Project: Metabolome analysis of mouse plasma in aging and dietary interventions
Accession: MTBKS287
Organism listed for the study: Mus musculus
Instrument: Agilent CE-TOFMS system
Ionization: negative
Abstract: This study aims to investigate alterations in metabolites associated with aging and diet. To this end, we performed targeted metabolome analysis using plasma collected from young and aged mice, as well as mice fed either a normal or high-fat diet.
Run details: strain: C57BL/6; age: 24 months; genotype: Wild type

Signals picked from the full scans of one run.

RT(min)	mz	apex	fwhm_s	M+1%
7.83	61.537	1.8e3	3	-
7.84	121.779	1.4e3	7	-
7.85	60.673	3.3e3	9	-
7.88	60.167	7.1e3	10	-
7.88	60.646	3.5e3	9	-
7.90	120.607	3.5e3	6	-
7.90	120.934	2.6e3	4	-
7.90	118.603	1.8e3	7	-
7.91	92.214	3.6e3	5	-
7.93	60.185	7.0e3	51	-
7.93	118.148	1.9e3	3	-
7.93	118.858	1.6e3	8	-
7.94	61.637	1.6e3	6	-
7.96	120.174	7.4e3	15	-
7.96	61.336	2.0e3	5	-
7.96	61.309	2.0e3	4	-
7.96	118.718	1.7e3	3	-
7.97	92.616	1.4e3	7	-
7.98	61.090	2.9e3	14	-
7.98	61.218	2.1e3	7	-
7.98	121.375	1.9e3	4	-
8.00	60.338	5.1e3	6	-
8.00	120.857	2.6e3	5	-
8.00	118.092	2.1e3	7	-
8.00	118.781	1.7e3	8	-
8.02	60.121	9.0e3	6	-
8.02	58.901	4.1e3	6	-
8.02	62.025	2.3e3	6	-
8.03	120.524	3.7e3	7	-
8.03	60.632	3.6e3	3	-
8.03	118.490	1.8e3	5	-
8.05	92.270	3.1e3	7	-
8.05	92.292	3.0e3	14	-
8.05	128.996	2.1e3	16	-
8.05	124.041	2.1e3	6	-
8.06	61.564	1.7e3	9	-
8.08	60.546	3.9e3	6	-
8.09	61.665	1.6e3	4	-
8.10	120.767	2.9e3	5	-
8.12	119.976	6.5e3	6	-
